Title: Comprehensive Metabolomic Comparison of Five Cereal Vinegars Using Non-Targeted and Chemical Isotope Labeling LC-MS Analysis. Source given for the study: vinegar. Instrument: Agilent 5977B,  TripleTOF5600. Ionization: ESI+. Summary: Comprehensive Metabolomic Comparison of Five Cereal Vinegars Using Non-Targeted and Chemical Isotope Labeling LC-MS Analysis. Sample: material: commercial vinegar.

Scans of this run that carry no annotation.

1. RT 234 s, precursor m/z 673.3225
-----
84.9588;44,
227.1268;67,
235.0773;95,
281.0784;721,
292.1178;41,
295.0557;137,
459.0718;51,
459.1879;500,
477.2025;999
-----

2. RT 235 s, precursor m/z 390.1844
-----
70.0679;451,
84.0459;376,
86.0979;999,
102.0570;584,
136.0773;480,
165.0584;370,
181.0983;864,
182.0798;555,
197.1296;381,
198.1298;409,
225.1225;351,
231.0934;438,
243.1208;423,
357.0750;301
-----

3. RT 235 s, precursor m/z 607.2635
-----
235.0712;676,
295.0883;200,
295.1020;401,
348.2039;194,
349.1492;436,
364.1179;297,
365.1127;421,
365.1379;347,
387.1207;153,
393.1412;745,
411.1374;999,
411.1727;263,
446.1956;164,
589.1997;503
-----

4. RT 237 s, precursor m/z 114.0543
-----
55.0560;316,
55.9389;577,
56.0560;159,
72.9386;999,
73.0480;227,
77.0406;47
-----

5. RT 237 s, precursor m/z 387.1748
-----
70.0676;999,
84.0396;302,
143.1179;338,
144.0997;311,
171.1165;524,
187.1083;902,
187.1479;322,
192.0573;457,
193.1474;458,
197.1277;331,
220.0576;524,
243.1365;441,
255.1412;678,
351.1513;794
-----

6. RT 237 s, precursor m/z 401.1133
-----
70.0671;347,
72.0837;226,
86.0978;284,
110.0705;192,
129.0709;349,
156.0801;899,
166.0594;236,
168.0778;506,
171.1475;293,
183.0880;438,
229.1000;999,
302.1607;476,
383.0951;228,
389.1850;360
-----

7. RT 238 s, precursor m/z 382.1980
-----
74.0633;249,
110.0690;304,
120.0830;480,
136.0748;999,
152.0779;311,
166.0835;420,
189.0861;397,
192.1013;902,
224.1131;336,
265.1142;274,
267.1340;336,
364.1412;250,
364.1581;285,
382.1935;256
-----

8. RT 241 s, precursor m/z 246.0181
-----
72.9386;217,
95.0129;999,
114.9481;386,
130.0638;116,
142.9547;115,
142.9784;69,
147.0639;152,
151.0771;266,
174.0524;406,
186.0509;118,
200.0801;82,
200.0966;198,
228.0571;131,
231.0506;366
-----

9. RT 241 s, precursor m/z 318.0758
-----
55.9371;55,
70.9603;99,
72.0819;91,
72.9392;233,
114.9474;999,
129.9718;62,
131.9519;145,
132.9583;163,
142.9520;172,
142.9763;114,
158.9374;271,
170.9761;71,
173.9611;639,
185.9958;231
-----

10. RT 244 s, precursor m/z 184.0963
-----
55.0556;778,
65.0403;137,
67.0433;975,
68.0483;187,
70.0613;142,
80.0465;101,
82.0635;999,
84.0438;390,
110.0569;976,
122.0639;125,
123.0596;94,
138.0469;67,
138.0858;333,
156.1000;283
-----

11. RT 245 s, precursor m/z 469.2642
-----
70.0669;173,
116.0707;124,
130.0851;221,
136.0369;57,
201.1124;54,
213.1218;999,
243.0437;105,
377.1080;42,
451.1283;63,
451.2154;75,
469.2692;70
-----

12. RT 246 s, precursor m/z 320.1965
-----
84.0791;95,
85.0423;83,
86.0983;79,
113.1053;85,
141.0998;357,
152.1452;70,
160.0718;83,
162.1022;72,
169.0891;61,
197.1671;265,
225.1573;653,
274.1320;62,
302.1184;246,
320.1968;999
-----

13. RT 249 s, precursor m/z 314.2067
-----
70.0666;999,
72.0830;104,
116.0738;47,
159.1064;42,
160.1092;130,
169.1331;716,
173.0886;66,
183.0614;41,
197.1291;268,
217.1460;59,
296.1162;43
-----

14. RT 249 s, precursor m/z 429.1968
-----
70.0687;363,
84.0455;330,
86.0981;999,
189.1194;746,
195.0752;454,
205.0878;673,
213.0928;475,
215.1323;265,
217.1240;213,
243.1319;282,
326.1861;359,
365.1682;207,
385.1768;567,
411.1594;293
-----

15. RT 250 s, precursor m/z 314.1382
-----
70.0672;999,
72.0854;119,
132.0832;60,
137.0623;101,
159.1052;87,
160.1096;120,
165.0521;120,
169.1331;720,
183.0653;45,
197.1299;181,
217.1519;91,
226.1222;65,
268.1238;74,
314.1374;402
-----

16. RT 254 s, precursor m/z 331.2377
-----
70.0665;74,
96.0466;266,
116.0676;48,
144.0798;108,
166.1207;999,
168.0702;61,
169.0752;275,
182.0624;46,
187.1439;125,
188.1472;159,
198.0910;42
-----

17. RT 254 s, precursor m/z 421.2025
-----
70.0666;118,
86.0990;114,
138.0502;124,
176.0717;140,
278.1494;556,
289.0936;119,
290.1047;120,
290.1275;180,
306.1406;184,
313.0586;186,
403.0899;212,
403.1647;494,
403.1975;212,
421.2065;999
-----

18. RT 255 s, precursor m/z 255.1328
-----
69.0403;83,
70.0667;187,
79.0544;74,
110.0597;126,
125.0714;264,
141.0579;79,
158.0584;141,
159.0993;84,
170.0613;97,
186.0526;393,
195.1155;75,
199.0865;228,
209.0650;108,
227.0817;999
-----

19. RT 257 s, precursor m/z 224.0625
-----
79.0562;131,
91.0559;152,
97.0262;128,
110.0606;155,
117.0529;134,
148.0712;129,
152.1100;109,
163.9689;106,
176.9731;141,
176.9841;94,
190.0240;122,
192.0028;879,
206.1117;102,
208.0345;999
-----

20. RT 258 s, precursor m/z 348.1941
-----
55.0580;154,
72.0831;999,
142.0863;43,
148.1013;50,
150.0560;134,
171.1492;796,
185.0821;49,
192.1013;42,
199.1444;254,
249.1212;132,
249.1324;60,
286.0999;60,
330.1265;69,
330.2111;46
-----

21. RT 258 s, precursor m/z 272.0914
-----
53.0408;164,
81.0354;999,
272.0916;202
-----

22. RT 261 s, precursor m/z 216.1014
-----
51.0285;87,
70.0689;46,
77.0400;539,
91.0530;121,
93.0694;123,
96.0442;582,
103.0534;368,
107.0478;92,
121.0668;999,
126.0880;50,
200.1100;47,
216.1018;244
-----

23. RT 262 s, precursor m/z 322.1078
-----
121.9883;296,
150.9799;228,
176.0650;219,
187.0745;282,
204.0995;147,
205.9991;222,
225.1164;433,
235.0705;158,
250.0861;130,
253.0846;755,
263.0713;999,
278.1446;138,
281.0799;605,
322.1098;426
-----

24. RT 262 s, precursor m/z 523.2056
-----
206.0012;131,
208.1050;55,
235.0795;58,
263.0685;380,
281.0864;197,
295.0491;52,
318.1015;54,
321.1190;54,
402.1851;61,
408.1334;61,
487.1806;999,
505.1823;239,
505.2029;279,
505.2228;102
-----

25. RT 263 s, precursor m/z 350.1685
-----
70.0705;42,
136.0462;41,
138.0499;41,
180.0613;211,
218.1218;52,
233.1274;173,
253.1429;42,
261.1255;50,
278.2411;29,
279.1000;29,
279.1300;410,
286.1306;37,
332.1024;64,
350.1676;999
-----

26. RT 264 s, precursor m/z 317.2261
-----
55.0575;142,
56.0596;63,
72.0832;999,
73.0861;311,
171.1504;274,
172.1509;515,
199.1389;65,
200.1490;145,
217.1541;53,
218.1571;151
-----

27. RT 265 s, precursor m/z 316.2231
-----
55.0574;150,
72.0825;999,
171.1488;493,
199.1441;187,
217.1539;123
-----

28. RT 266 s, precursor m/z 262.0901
-----
95.0629;47,
117.0543;56,
161.0821;82,
165.0533;50,
174.0812;51,
177.0216;184,
178.0300;47,
205.0198;180,
216.0998;133,
219.0682;499,
221.0477;48,
244.0924;156,
247.0667;999,
262.0879;727
-----

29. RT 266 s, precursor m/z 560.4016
-----
72.0822;193,
86.0962;117,
156.0824;43,
171.1481;741,
188.0749;147,
199.1431;999,
199.1788;102,
201.0743;54,
217.1534;264,
245.1867;203,
247.1107;192,
316.2224;650,
330.2070;42,
542.2314;71
-----

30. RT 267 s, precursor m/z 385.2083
-----
55.0574;73,
70.0675;499,
72.0830;460,
86.0984;157,
138.0904;74,
155.1176;55,
175.1075;273,
183.1151;238,
183.1486;999,
185.1695;71,
211.1432;532,
213.1561;121,
282.1775;87,
367.2161;92
-----

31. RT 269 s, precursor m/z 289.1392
-----
56.0525;80,
72.0855;55,
84.0465;247,
84.0829;615,
86.0987;235,
87.0510;45,
128.1028;124,
130.0488;141,
130.0854;999,
148.0576;115,
164.0729;125,
197.0595;73,
261.1280;79,
271.1355;75
-----

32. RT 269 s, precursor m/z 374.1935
-----
72.0827;999,
84.0429;295,
86.0987;207,
175.1116;443,
185.1690;365,
209.1050;194,
217.1262;165,
243.0593;174,
247.1300;211,
253.9671;214,
339.1154;165,
356.1539;232,
356.1837;169,
358.0647;169
-----

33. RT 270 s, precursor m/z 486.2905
-----
70.0669;160,
72.0829;227,
86.0990;201,
116.0702;329,
173.0908;685,
185.1670;781,
213.1517;362,
213.1665;157,
274.1400;999,
314.2114;272,
353.2159;420,
371.2291;456,
468.2656;194,
486.2839;745
-----

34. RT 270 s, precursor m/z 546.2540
-----
86.0993;62,
144.0786;71,
156.0813;250,
170.0559;77,
197.1328;68,
201.1367;95,
202.0823;153,
212.0708;130,
229.0945;270,
230.0779;376,
245.1794;116,
247.1060;999,
502.1750;67,
528.2562;111
-----

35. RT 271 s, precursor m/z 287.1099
-----
55.0583;123,
70.0681;143,
71.0509;196,
72.0825;999,
86.0977;75,
99.0444;571,
124.1079;80,
144.1017;97,
144.1227;81,
152.1037;177,
170.1130;129,
199.1121;95,
269.1394;89,
287.1074;719
-----

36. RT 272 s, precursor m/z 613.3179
-----
86.0983;93,
90.0566;90,
116.0709;102,
129.0661;93,
157.1309;88,
185.1243;51,
197.1275;999,
225.1213;600,
296.1563;114,
300.1607;217,
314.1711;364
-----

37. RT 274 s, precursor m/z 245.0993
-----
53.0415;164,
54.0475;83,
72.0858;42,
81.0352;999,
82.0382;599,
86.0982;66,
91.0566;157,
130.0630;68,
245.0962;399
-----

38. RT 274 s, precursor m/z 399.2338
-----
70.0669;87,
84.0441;32,
86.0962;29,
154.0648;39,
181.0953;108,
209.0919;63,
227.1063;62,
240.1426;49,
251.1166;90,
268.1454;57,
286.1523;649,
331.0874;79,
381.1972;61,
399.2298;999
-----

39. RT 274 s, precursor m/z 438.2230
-----
70.0675;122,
84.0785;184,
130.0866;999,
136.0789;287,
165.0497;86,
173.0540;59,
182.0833;143,
212.1392;65,
229.1550;296,
257.1497;179,
264.0804;73,
281.1431;150,
402.1640;67,
438.2188;304
-----

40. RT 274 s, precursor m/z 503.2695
-----
84.0455;79,
86.0982;89,
90.0568;262,
129.0666;173,
144.1025;167,
190.1152;100,
197.1282;999,
225.1242;405,
295.0825;79,
296.1447;80,
314.1725;619,
332.1460;96,
485.2271;102,
503.2683;193
-----

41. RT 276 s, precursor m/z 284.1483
-----
73.0310;150,
123.0679;209,
134.0194;250,
134.0480;234,
134.0658;421,
152.0665;266,
182.0864;145,
183.0927;146,
236.1266;166,
237.1224;207,
248.1224;276,
266.1228;374,
266.1392;569,
284.1446;999
-----

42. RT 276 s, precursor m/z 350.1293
-----
96.0434;120,
136.0405;112,
136.0739;45,
167.0858;98,
170.1160;91,
175.1247;43,
182.0796;50,
184.0689;44,
207.1126;999,
240.1046;44,
253.1635;52,
255.1335;141,
332.1154;45,
332.1579;112
-----

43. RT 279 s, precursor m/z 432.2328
-----
86.0987;139,
130.0567;136,
130.0844;83,
144.1012;999,
176.0984;55,
185.1575;70,
257.1770;124,
257.1941;141,
258.1207;100,
261.0801;117,
261.1531;117,
285.1841;157,
300.0476;54,
314.1710;55
-----

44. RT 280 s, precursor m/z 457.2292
-----
70.0674;198,
72.0835;999,
102.0538;167,
130.0548;202,
148.0614;902,
183.1066;271,
185.1654;257,
231.0998;719,
243.1185;258,
247.1231;613,
282.1803;238,
310.1667;458,
341.1167;175,
439.2102;446
-----

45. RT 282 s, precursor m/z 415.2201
-----
70.0668;500,
86.0978;404,
116.0731;212,
144.1013;137,
166.1230;196,
167.0815;131,
173.1291;317,
201.1295;270,
215.1367;999,
229.1055;173,
241.0894;148,
298.1691;153,
397.2037;151,
415.2150;168
-----

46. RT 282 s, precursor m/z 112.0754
-----
50.0241;117,
53.0413;180,
56.9678;467,
70.0665;999,
82.9827;75,
112.0733;589
-----

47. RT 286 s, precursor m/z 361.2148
-----
96.0446;108,
98.1032;103,
144.1024;430,
145.1066;399,
165.1053;107,
166.1232;999,
174.0794;146,
178.1197;212,
196.1355;309,
218.0764;112,
258.1861;322,
343.1411;154,
344.1654;179,
361.2188;158
-----

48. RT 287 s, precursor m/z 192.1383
-----
133.0511;50,
146.0586;42,
147.0674;199,
148.0732;123,
149.0443;64,
149.0834;67,
160.0720;190,
161.0892;51,
162.0919;235,
164.1094;67,
174.0971;61,
176.1060;999,
177.1122;334,
192.1352;649
-----

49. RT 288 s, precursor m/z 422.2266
-----
116.0679;126,
144.0785;282,
145.0856;477,
161.0675;149,
178.0869;999,
214.0779;172,
217.1042;130,
218.0723;347,
232.1327;134,
277.1465;147,
277.1615;147,
279.1376;147,
305.1480;308,
404.1710;472
-----

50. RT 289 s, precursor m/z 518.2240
-----
70.0673;156,
84.0448;220,
116.0732;478,
129.0636;163,
136.0751;999,
144.0793;268,
145.0829;225,
212.1011;202,
217.0949;320,
240.0983;611,
279.1328;734,
375.1803;187,
403.1631;821,
518.2199;916
-----

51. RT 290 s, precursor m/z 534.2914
-----
86.0981;45,
144.0793;180,
145.0834;58,
173.1281;999,
201.1244;685,
247.1664;58,
318.2007;398,
534.2862;72
-----

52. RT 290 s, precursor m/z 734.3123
-----
116.0706;96,
136.0753;344,
144.0848;93,
217.1024;57,
240.0987;196,
279.1310;398,
375.1631;153,
403.1598;828,
518.1867;101,
518.2255;999
-----

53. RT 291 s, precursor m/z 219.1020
-----
78.0423;60,
91.0530;88,
115.0542;61,
116.0583;82,
117.0628;111,
118.0636;69,
127.0506;69,
128.0517;67,
129.0574;114,
131.0620;108,
143.0732;194,
144.0798;924,
145.0829;999,
146.0876;885
-----

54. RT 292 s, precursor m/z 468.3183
-----
86.0984;102,
136.1118;256,
144.0796;383,
153.1352;109,
175.1068;71,
181.1332;999,
194.0835;92,
213.1222;116,
217.0960;306,
228.1340;64,
288.1945;144,
321.1495;62,
422.1315;74,
450.2320;90
-----

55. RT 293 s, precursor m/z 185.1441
-----
56.0536;73,
69.0723;367,
70.0677;49,
72.0458;173,
85.0422;74,
86.0979;999,
112.1136;252,
113.0351;79,
114.0917;88,
128.0568;105,
140.1056;161,
157.1333;82
-----

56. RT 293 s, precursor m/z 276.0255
-----
55.9361;256,
55.9408;256,
70.0666;191,
72.9391;683,
132.9830;527,
136.0437;533,
146.9727;831,
154.0665;425,
156.0831;999,
185.0658;466,
186.0908;234,
230.1110;520,
258.0695;367,
260.1208;368
-----

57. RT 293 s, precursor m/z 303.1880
-----
69.0724;130,
84.0458;311,
84.0823;118,
86.0967;999,
102.0568;104,
126.0907;88,
128.1060;689,
130.0516;198,
144.1005;268,
148.0596;348,
158.0737;98,
198.0581;70,
239.1302;77,
285.0823;72
-----

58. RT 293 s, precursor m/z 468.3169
-----
86.1014;242,
136.1096;216,
137.1158;174,
144.0811;714,
145.0786;134,
153.0661;138,
181.1349;999,
182.1381;151,
194.0802;207,
217.0948;658,
235.1164;228,
278.0905;124,
339.1544;137,
450.2084;237
-----

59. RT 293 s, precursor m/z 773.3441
-----
186.0893;103,
217.0879;84,
259.0828;75,
276.1206;59,
298.1017;162,
299.1769;141,
316.1028;83,
316.1185;157,
410.2011;240,
539.2416;100,
540.2177;67,
557.2213;169,
557.2394;182,
557.2673;999
-----

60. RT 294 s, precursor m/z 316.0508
-----
72.0824;406,
86.0993;648,
173.1275;482,
184.0832;432,
221.0427;237,
239.0375;148,
239.0482;197,
240.0652;247,
256.1002;280,
258.0764;205,
270.1662;419,
275.0240;999,
275.0372;317,
298.1134;330
-----

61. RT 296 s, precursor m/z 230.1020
-----
69.0718;197,
70.0736;46,
84.0826;78,
99.0567;139,
100.0592;95,
112.0762;47,
112.0806;82,
127.0511;85,
138.0940;40,
140.0694;999,
145.1071;94,
174.0910;54,
212.1061;50,
230.1035;72
-----

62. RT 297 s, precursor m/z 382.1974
-----
86.0971;925,
119.0500;298,
136.0743;966,
155.1153;211,
162.0765;216,
165.0532;996,
173.1245;735,
182.0844;890,
201.1218;709,
223.1088;253,
235.1433;362,
269.1128;999,
364.1677;408,
364.1928;267
-----

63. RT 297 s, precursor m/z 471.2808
-----
70.0682;137,
86.0969;100,
245.1098;999
-----

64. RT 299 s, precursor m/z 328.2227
-----
55.0560;65,
70.0673;293,
72.0830;569,
86.0976;938,
114.0890;54,
116.0723;991,
185.1655;999,
213.1575;225,
215.1372;104,
229.1191;69,
310.1428;84
-----

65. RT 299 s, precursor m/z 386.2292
-----
69.0721;42,
70.0649;49,
98.0971;84,
116.0728;78,
144.1017;999,
215.1328;45,
243.1694;295,
271.1628;128
-----

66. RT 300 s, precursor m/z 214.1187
-----
53.0416;106,
70.0637;244,
77.0415;223,
81.0325;147,
81.0370;341,
82.0376;412,
82.0668;132,
108.0452;999,
122.0607;341,
123.0665;984,
135.0727;169,
140.1091;129,
141.0562;130,
150.0970;178
-----

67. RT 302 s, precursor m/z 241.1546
-----
70.0668;999,
72.0827;40,
97.0763;46,
115.0575;67,
125.0523;70,
149.0733;58,
150.0777;135,
168.0648;81,
199.1082;44,
223.0879;70,
223.1142;47,
241.1508;268
-----

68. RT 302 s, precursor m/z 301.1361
-----
70.0690;97,
127.0582;40,
132.0582;98,
144.1037;43,
158.0644;73,
185.0725;49,
187.0615;999,
213.0919;52,
225.1372;40,
241.1313;104,
283.1414;45
-----

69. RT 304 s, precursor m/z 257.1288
-----
68.0502;57,
70.0669;999,
98.0950;50,
112.0761;470,
140.0708;126,
173.1119;55,
186.1160;54,
213.1054;47,
215.1160;143,
227.1235;49,
229.1368;70,
239.1144;47,
242.1086;43,
257.1256;520
-----

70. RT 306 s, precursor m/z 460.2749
-----
72.0861;260,
86.0976;999,
159.0681;208,
173.1289;279,
185.1615;304,
213.1604;309,
254.1429;727,
254.1530;206,
272.1573;697,
343.2482;218,
371.2234;295,
371.2420;249,
414.1801;192,
460.2788;404
-----

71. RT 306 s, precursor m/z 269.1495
-----
70.0669;999,
111.0465;87,
112.0783;306,
121.0648;160,
130.9966;154,
137.0719;146,
149.1058;127,
179.1175;111,
181.0587;112,
182.0852;336,
195.0910;145,
223.0806;248,
223.1012;124,
269.1488;170
-----

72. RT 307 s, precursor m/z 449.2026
-----
72.0838;366,
84.0428;127,
132.0754;150,
136.0798;229,
175.1034;162,
178.0862;999,
223.1103;364,
226.1111;172,
247.1039;295,
275.1084;135,
320.2209;146,
334.1439;209,
357.0817;124,
431.1854;204
-----

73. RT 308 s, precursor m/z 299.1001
-----
70.0664;999,
156.1367;295,
191.0023;217,
193.0061;218,
207.0233;905,
209.0323;398,
209.0878;256,
209.1006;398,
250.9861;311,
251.0020;311,
267.0147;321,
281.0471;395,
281.1529;988,
283.0485;496
-----

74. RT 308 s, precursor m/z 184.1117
-----
77.0375;77,
78.0337;86,
122.0623;43,
127.0527;198,
128.0611;247,
154.0640;109,
156.0790;999,
168.0746;69,
184.1084;638
-----

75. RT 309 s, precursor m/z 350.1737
-----
60.0475;78,
69.0726;73,
86.0982;344,
87.0555;60,
87.0637;50,
128.1059;162,
133.0343;44,
150.0601;79,
173.1278;999,
201.1198;182,
253.1493;151,
350.1694;43
-----

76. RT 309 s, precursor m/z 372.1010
-----
73.0484;277,
239.9790;478,
249.9904;185,
250.9749;205,
251.9656;384,
266.0169;238,
266.9957;367,
268.0001;999,
282.0474;321,
313.0106;219,
313.0284;605,
313.1346;616,
331.0394;348,
356.0703;488
-----

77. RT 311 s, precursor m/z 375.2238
-----
86.0983;999,
127.0454;151,
173.1328;247,
181.0746;451,
212.1319;234,
225.1192;201,
231.1171;163,
231.1653;204,
258.1874;172,
311.0381;189,
311.1178;331,
329.0349;438,
357.2007;304,
375.2236;156
-----

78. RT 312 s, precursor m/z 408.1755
-----
84.0789;218,
116.0730;320,
132.0826;387,
146.0589;239,
150.9896;535,
178.0877;999,
231.0424;241,
259.0723;255,
265.1132;741,
279.1361;265,
298.0447;273,
316.0683;528,
318.1806;212,
390.1256;704
-----

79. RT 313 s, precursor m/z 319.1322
-----
81.0316;44,
97.0652;91,
114.0965;45,
137.0167;49,
139.0482;67,
143.0462;116,
153.0650;94,
159.0754;158,
161.0111;51,
180.0995;65,
199.1071;210,
255.1339;999,
273.1221;104,
319.1307;75
-----

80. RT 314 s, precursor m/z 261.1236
-----
70.0676;790,
91.0556;304,
98.0607;149,
119.0509;90,
136.0757;999,
137.0702;56,
153.0673;105,
154.0729;247,
170.0662;40,
188.1059;69,
233.1321;54,
261.1246;345
-----

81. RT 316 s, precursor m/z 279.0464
-----
65.0409;62,
78.9690;49,
84.0459;135,
93.0333;52,
121.0278;116,
149.0229;999,
150.9884;58,
201.0486;60,
231.0439;112
-----

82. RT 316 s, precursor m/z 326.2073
-----
70.0669;999,
116.0706;175,
145.0288;155,
149.0558;116,
177.0535;458,
183.0981;129,
183.1475;786,
208.1009;78,
211.1405;451,
229.1518;257,
254.0576;65,
280.1572;307,
308.1713;71,
309.0738;72
-----

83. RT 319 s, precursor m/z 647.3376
-----
72.0818;83,
129.0663;67,
144.1020;999,
166.0874;101,
195.0768;45,
240.0965;143,
255.1370;73,
263.1396;47,
265.1533;413,
383.1911;679,
405.1696;82
-----

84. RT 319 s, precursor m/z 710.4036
-----
72.0847;51,
86.0944;56,
116.0706;375,
144.0998;155,
185.1640;510,
213.1565;483,
240.0961;67,
328.1706;63,
328.2207;999,
383.1843;295,
405.1727;452,
692.2651;91,
710.4037;185
-----

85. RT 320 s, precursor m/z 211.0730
-----
56.0566;174,
70.0665;999,
70.0710;195,
77.0376;273,
79.0557;104,
80.0510;208,
84.0427;356,
84.0486;213,
98.0557;384,
109.0772;324,
110.9784;327,
121.9946;600,
165.1060;100,
165.1377;599
-----

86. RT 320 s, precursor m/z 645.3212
-----
116.0694;144,
120.0812;146,
144.1019;164,
263.1357;999,
383.1849;69,
383.1983;44,
405.1768;42
-----

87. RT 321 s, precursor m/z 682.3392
-----
70.0709;109,
129.0611;93,
144.1019;999,
171.1130;64,
195.0765;46,
240.0990;290,
300.1205;464,
354.1598;123,
383.1658;96,
383.1822;80,
383.2017;413,
395.1535;97,
405.1808;197,
406.1885;491
-----

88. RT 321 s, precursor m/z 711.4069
-----
116.0705;418,
185.1706;334,
213.1587;537,
214.1533;299,
214.1739;179,
328.2142;999,
329.2223;589,
329.2297;662,
383.1866;480,
405.1811;493,
405.2013;493,
406.1674;412,
421.1369;168,
694.2326;323
-----

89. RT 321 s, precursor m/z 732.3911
-----
262.0740;52,
350.1674;41,
350.2026;330,
405.1764;999,
732.3812;55
-----

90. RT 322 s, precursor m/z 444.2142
-----
72.0817;160,
129.0690;90,
136.0743;999,
180.0585;80,
182.0846;294,
203.0083;113,
220.0901;88,
235.1328;364,
235.1501;528,
263.1372;673,
278.0905;132,
345.1374;441,
356.0931;149,
444.2080;334
-----

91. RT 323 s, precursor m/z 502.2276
-----
70.0666;68,
84.0438;56,
120.0809;89,
139.0370;144,
173.0920;80,
216.1165;60,
225.1445;61,
238.1028;999,
269.0930;100,
269.9870;150,
287.1135;722,
410.1502;41,
484.2292;179
-----
